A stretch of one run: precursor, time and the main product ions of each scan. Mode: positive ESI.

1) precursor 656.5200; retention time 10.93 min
tall at m/z 638.566 639.513.
medium at m/z 311.328 312.322 313.301.

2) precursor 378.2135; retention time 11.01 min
tall at m/z 99.051 101.116 113.099 115.153 141.106 157.006 248.230 343.288 360.365 361.268.

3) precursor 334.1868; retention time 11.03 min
tall at m/z 97.127 101.135 316.189 317.132.
medium at m/z 99.122 149.032 167.101 169.100 171.158 299.205.

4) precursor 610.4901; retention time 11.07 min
tall at m/z 311.359 593.527.
medium at m/z 592.891.

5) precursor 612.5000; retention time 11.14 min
tall at m/z 311.295 312.299 313.302.
medium at m/z 133.087.
short at m/z 570.667.

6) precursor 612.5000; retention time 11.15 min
tall at m/z 594.533 595.482.
medium at m/z 311.332 312.305 313.289.
short at m/z 593.597.

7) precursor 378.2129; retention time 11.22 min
tall at m/z 97.047 98.998 115.071 123.007 156.976 318.276 360.204 361.212.
medium at m/z 113.012 343.183.

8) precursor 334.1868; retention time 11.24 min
tall at m/z 97.075 101.112 169.087 171.096 316.209 317.150.
medium at m/z 99.125 113.103 215.222 299.246.

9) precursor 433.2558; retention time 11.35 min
tall at m/z 415.321 416.215 433.260.
medium at m/z 312.346 313.294 373.209 375.253 387.439 389.290 397.255.

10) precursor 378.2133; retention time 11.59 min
tall at m/z 97.029 115.060 123.133 157.055 318.198 343.231 359.313 360.340 361.310.
medium at m/z 248.180.

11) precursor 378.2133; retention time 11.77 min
tall at m/z 99.046 113.034 115.133 141.096 157.072 248.154 318.250 360.240 361.158.
medium at m/z 111.130.

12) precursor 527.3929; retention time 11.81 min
tall at m/z 397.211 439.185 467.203 509.260 510.355.
medium at m/z 283.133 325.260 339.252 469.303 518.669.

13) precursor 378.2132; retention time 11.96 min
tall at m/z 99.086 101.053 113.094 115.033 141.021 157.151 248.181 318.053 360.295 361.191.

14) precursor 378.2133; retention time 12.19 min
tall at m/z 97.054 99.005 113.015 115.106 157.037 248.120 359.683 360.313 361.220 378.217.

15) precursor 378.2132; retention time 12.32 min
tall at m/z 99.062 101.059 115.132 141.053 157.148 248.196 318.213 343.246 360.304 361.193.

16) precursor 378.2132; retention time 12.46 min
tall at m/z 97.075 99.050 111.059 113.025 115.037 157.106 318.104 342.989 360.293 361.187.

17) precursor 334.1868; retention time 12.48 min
tall at m/z 100.970 113.099 169.135 171.161 316.210 317.217.
medium at m/z 115.070 149.106 215.145 299.211.

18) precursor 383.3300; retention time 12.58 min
tall at m/z 383.328.
medium at m/z 365.288.
short at m/z 123.125 137.052 253.105 295.169 323.215 325.190 337.208 347.354.

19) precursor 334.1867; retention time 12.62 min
tall at m/z 97.041 316.166 317.241.
medium at m/z 109.116 115.063 167.127 169.154 171.075 215.235 299.098.

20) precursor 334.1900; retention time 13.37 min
tall at m/z 101.088 171.127 316.188 317.212.
medium at m/z 97.052 157.103 167.072 169.105 215.156 299.148.

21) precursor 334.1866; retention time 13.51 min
tall at m/z 97.095 101.136 157.108 169.140 171.197 215.174 316.246 317.247.
medium at m/z 115.157 274.279.

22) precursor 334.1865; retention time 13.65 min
tall at m/z 316.276 317.215.
medium at m/z 97.110 99.093 141.057 149.178 157.102 167.185 171.137 299.295.

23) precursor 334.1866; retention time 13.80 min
tall at m/z 97.130 101.067 115.034 169.063 171.096 316.194 317.184.
medium at m/z 113.039 149.053 215.085.

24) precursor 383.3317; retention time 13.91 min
tall at m/z 365.269.
medium at m/z 123.007 137.084 247.291 253.106 295.182 323.192 325.280 337.201 347.251.

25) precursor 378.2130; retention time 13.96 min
tall at m/z 99.029 111.074 113.090 115.074 157.189 248.208 318.181 359.345 360.241 361.170.

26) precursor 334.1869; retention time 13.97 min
tall at m/z 169.130 171.095 299.278 316.165 317.190.
medium at m/z 113.052 115.077 157.070 215.118 274.232.

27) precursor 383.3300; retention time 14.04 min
tall at m/z 383.327.
medium at m/z 365.290.
short at m/z 123.017 137.125 157.092 253.137 295.161 323.160 337.192 347.263.

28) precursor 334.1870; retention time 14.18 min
tall at m/z 101.124 169.126 316.211 317.132.
medium at m/z 97.111 99.039 157.149 171.136 215.164 299.230.

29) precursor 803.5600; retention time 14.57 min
tall at m/z 184.074 219.175 220.178.
medium at m/z 123.042 185.079 195.101 221.182 237.110 413.268.
short at m/z 271.882.

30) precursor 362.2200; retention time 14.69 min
tall at m/z 344.293 345.201.
medium at m/z 97.111 99.137 101.038 113.083 115.121 132.140 157.200 327.215.

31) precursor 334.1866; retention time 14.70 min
tall at m/z 97.081 101.084 171.114 215.144 316.262 317.130.
medium at m/z 113.065 149.149 157.132 167.133.

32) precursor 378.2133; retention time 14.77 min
tall at m/z 97.085 99.051 101.101 113.091 115.075 141.105 157.156 248.112 360.085 361.200.

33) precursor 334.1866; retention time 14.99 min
tall at m/z 157.146 316.266 317.173.
medium at m/z 97.054 109.139 113.124 115.143 167.158 169.156 215.180.

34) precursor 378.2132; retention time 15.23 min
tall at m/z 97.095 99.047 115.147 156.988 343.250 360.229 361.278.
medium at m/z 141.188 248.213 318.294.

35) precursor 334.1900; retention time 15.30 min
tall at m/z 115.110 316.182 317.141.
medium at m/z 97.053 113.034 149.109 157.111 169.136 215.162 299.139.

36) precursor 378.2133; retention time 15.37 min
tall at m/z 97.038 99.085 111.127 113.099 115.051 123.122 157.095 318.252 360.294 361.269.

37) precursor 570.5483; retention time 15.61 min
tall at m/z 225.208 272.284 553.413.
medium at m/z 123.109 135.116 149.144 254.303 271.328 328.335 496.525.

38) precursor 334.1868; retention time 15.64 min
tall at m/z 101.078 113.015 215.099 316.253 317.135.
medium at m/z 115.078 167.152 169.147 171.167 299.084.

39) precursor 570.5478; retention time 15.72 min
tall at m/z 225.214 272.296 553.459.
medium at m/z 135.073 254.267 311.344 328.375 496.506 514.369 552.508.

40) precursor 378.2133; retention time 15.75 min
tall at m/z 97.090 99.126 113.119 115.132 141.064 157.076 248.189 360.300 361.271.
medium at m/z 359.416.

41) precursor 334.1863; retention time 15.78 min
tall at m/z 97.096 101.086 157.127 171.184 299.140 316.119 317.169.
medium at m/z 99.087 113.100 215.145.

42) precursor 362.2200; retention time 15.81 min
tall at m/z 345.190.
medium at m/z 97.096 99.029 113.024 132.165 157.138 215.094 232.239 302.146 327.198.

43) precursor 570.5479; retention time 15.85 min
tall at m/z 225.198 272.292.
medium at m/z 135.148 137.129 149.094 254.310 328.328 496.513 514.398 553.508.

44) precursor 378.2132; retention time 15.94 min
tall at m/z 98.991 113.127 115.142 157.083 360.273 361.251.
medium at m/z 97.133 101.068 123.059 343.297.

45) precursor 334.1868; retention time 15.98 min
tall at m/z 101.140 115.087 157.142 215.171 316.229 317.231.
medium at m/z 99.127 113.013 169.042 171.180.

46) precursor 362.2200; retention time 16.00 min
tall at m/z 344.365 345.292.
medium at m/z 101.073 113.113 115.137 123.111 157.170 243.188 302.204 327.267.

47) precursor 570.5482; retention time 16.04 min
tall at m/z 225.206 272.291.
medium at m/z 123.106 135.091 149.121 254.287 328.315 496.566 553.425.
short at m/z 137.076.

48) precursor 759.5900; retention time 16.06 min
tall at m/z 281.034 429.199 504.135 515.174 629.404 699.530 700.505 701.532 741.576 742.482.

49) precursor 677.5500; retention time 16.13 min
tall at m/z 184.042 185.060.
medium at m/z 186.057 659.598.
short at m/z 658.654.

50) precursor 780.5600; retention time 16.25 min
tall at m/z 184.088 639.585.
short at m/z 723.628 762.413.

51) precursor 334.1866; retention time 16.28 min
tall at m/z 169.026 171.162 215.134 316.260 317.148.
medium at m/z 113.135 115.135 157.134 167.135 299.232.

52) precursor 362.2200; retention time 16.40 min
tall at m/z 344.419 345.210.
medium at m/z 99.065 101.088 113.106 157.087 232.151 243.163 302.204 327.275.

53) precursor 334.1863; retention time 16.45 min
tall at m/z 115.139 149.134 169.190 215.164 299.170 316.249 317.136.
medium at m/z 101.108 157.121 171.075.

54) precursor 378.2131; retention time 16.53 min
tall at m/z 97.115 99.137 115.061 141.144 157.166 248.154 360.284 361.234.
medium at m/z 318.141 343.227.

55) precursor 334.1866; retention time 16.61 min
tall at m/z 171.100 215.122 316.175 317.087.
medium at m/z 97.085 99.100 113.135 157.078 169.105 299.106.

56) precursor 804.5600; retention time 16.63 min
tall at m/z 184.029.
medium at m/z 744.541 787.675.
short at m/z 745.526 786.611.

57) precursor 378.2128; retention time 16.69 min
tall at m/z 97.056 99.021 101.058 113.099 115.023 123.165 157.055 343.248 360.289 361.258.

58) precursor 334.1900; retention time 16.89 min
tall at m/z 96.978 113.129 215.104 316.257 317.120.
medium at m/z 157.121 167.135 169.092 171.102 299.222.

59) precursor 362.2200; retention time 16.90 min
tall at m/z 345.160.
medium at m/z 97.082 99.034 101.044 111.132 113.044 115.064 157.059 327.082 344.252.

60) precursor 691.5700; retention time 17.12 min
tall at m/z 184.074 185.078.
medium at m/z 186.078.
short at m/z 125.000.

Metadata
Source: Homo sapiens
Mass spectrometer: LTQ Velos ETD
Material: blood plasma
Method: LC-MS/MS lipidomics, positive mode
Study: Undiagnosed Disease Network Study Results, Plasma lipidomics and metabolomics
